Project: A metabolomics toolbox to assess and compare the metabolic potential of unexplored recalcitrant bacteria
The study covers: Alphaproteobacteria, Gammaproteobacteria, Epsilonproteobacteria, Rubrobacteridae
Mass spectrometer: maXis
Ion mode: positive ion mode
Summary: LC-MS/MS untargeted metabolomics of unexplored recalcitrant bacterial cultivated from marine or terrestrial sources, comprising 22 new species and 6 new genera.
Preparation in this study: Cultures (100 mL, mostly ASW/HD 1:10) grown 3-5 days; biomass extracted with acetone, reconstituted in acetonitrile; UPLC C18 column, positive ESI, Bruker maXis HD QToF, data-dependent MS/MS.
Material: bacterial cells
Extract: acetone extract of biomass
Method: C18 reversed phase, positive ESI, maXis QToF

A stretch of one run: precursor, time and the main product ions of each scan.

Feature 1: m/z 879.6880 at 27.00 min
{"mz_array": [90.9764,780.5259,781.0267,879.6891], "intensity_array": [6,6,5,100]}

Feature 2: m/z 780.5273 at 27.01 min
{"mz_array": [309.2785,310.2821,778.5535,780.5284], "intensity_array": [5,1,1,100]}

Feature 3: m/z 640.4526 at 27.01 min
{"mz_array": [605.4305,605.9320,640.4521], "intensity_array": [3,1,100]}

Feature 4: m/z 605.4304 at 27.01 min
{"mz_array": [226.9522,265.9624,605.4310], "intensity_array": [2,2,100]}

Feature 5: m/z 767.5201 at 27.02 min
{"mz_array": [90.9766,226.9520,283.2638,362.9279,430.9132,765.5324,767.5201], "intensity_array": [2,4,3,3,2,3,100]}

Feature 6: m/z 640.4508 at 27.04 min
{"mz_array": [605.4302,605.9316,640.4525], "intensity_array": [1,1,100]}

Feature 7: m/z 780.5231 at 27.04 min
{"mz_array": [309.2790,310.2827,778.0508,778.5459,780.5289], "intensity_array": [4,1,1,1,100]}

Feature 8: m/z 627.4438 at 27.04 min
{"mz_array": [626.4379,627.4445], "intensity_array": [3,100]}

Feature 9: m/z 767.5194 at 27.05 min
{"mz_array": [90.9772,226.9519,283.2645,309.2791,765.5300,767.5211], "intensity_array": [2,3,2,3,2,100]}

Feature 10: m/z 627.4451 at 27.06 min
{"mz_array": [626.4374,627.4444], "intensity_array": [1,100]}

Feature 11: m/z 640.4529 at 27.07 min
{"mz_array": [605.4328,605.9353,640.4529], "intensity_array": [1,2,100]}

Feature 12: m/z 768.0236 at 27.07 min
{"mz_array": [90.9767,226.9524,362.9276,430.9149,768.0226], "intensity_array": [4,4,3,2,100]}

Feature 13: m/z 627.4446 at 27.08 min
{"mz_array": [626.4383,627.4443], "intensity_array": [1,100]}

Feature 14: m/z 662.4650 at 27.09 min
{"mz_array": [627.4444,627.9457,628.4464,662.4657], "intensity_array": [17,10,3,100]}

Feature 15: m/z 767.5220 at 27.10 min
{"mz_array": [90.9769,226.9514,283.2639,309.2802,362.9271,430.9159,765.5359,767.5215], "intensity_array": [6,6,3,3,4,3,2,100]}

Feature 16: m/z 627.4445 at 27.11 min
{"mz_array": [626.4355,627.4440], "intensity_array": [1,100]}

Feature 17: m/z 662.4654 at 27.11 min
{"mz_array": [256.9615,627.4438,627.9462,628.4476,662.4651], "intensity_array": [2,11,7,2,100]}

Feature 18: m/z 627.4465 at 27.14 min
{"mz_array": [627.4446,627.9463], "intensity_array": [100,75]}

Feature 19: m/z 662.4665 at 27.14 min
{"mz_array": [256.9622,627.4455,627.9458,628.4469,662.4662], "intensity_array": [1,9,6,3,100]}

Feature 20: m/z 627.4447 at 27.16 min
{"mz_array": [309.2784,627.4451], "intensity_array": [1,100]}

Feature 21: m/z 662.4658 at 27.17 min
{"mz_array": [256.9622,309.2786,627.4443,627.9471,628.4483,662.4658], "intensity_array": [1,1,7,4,2,100]}

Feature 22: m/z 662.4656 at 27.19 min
{"mz_array": [226.9521,256.9635,627.4454,627.9465,628.4470,662.4655], "intensity_array": [1,1,4,2,1,100]}

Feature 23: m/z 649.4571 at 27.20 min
{"mz_array": [648.4465,648.9446,649.4570], "intensity_array": [5,2,100]}

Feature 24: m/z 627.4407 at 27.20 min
{"mz_array": [90.9763,226.9529,624.9166,627.4445], "intensity_array": [1,1,1,100]}

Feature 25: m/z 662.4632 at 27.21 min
{"mz_array": [226.9518,256.9628,309.2809,337.3100,627.4437,627.9439,628.4440,662.4649], "intensity_array": [1,1,1,1,3,3,1,100]}

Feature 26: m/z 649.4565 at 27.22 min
{"mz_array": [226.9526,614.4384,649.4568], "intensity_array": [2,1,100]}

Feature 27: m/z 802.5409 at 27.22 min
{"mz_array": [90.9761,226.9508,309.2796,802.5405], "intensity_array": [5,3,4,100]}

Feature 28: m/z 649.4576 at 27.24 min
{"mz_array": [90.9765,226.9516,311.2961,649.4574], "intensity_array": [1,1,1,100]}

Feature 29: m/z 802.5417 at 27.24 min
{"mz_array": [90.9770,226.9517,309.2801,310.2820,802.5416], "intensity_array": [2,2,5,2,100]}

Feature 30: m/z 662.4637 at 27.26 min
{"mz_array": [256.9620,627.4459,627.9440,662.4652], "intensity_array": [1,2,1,100]}
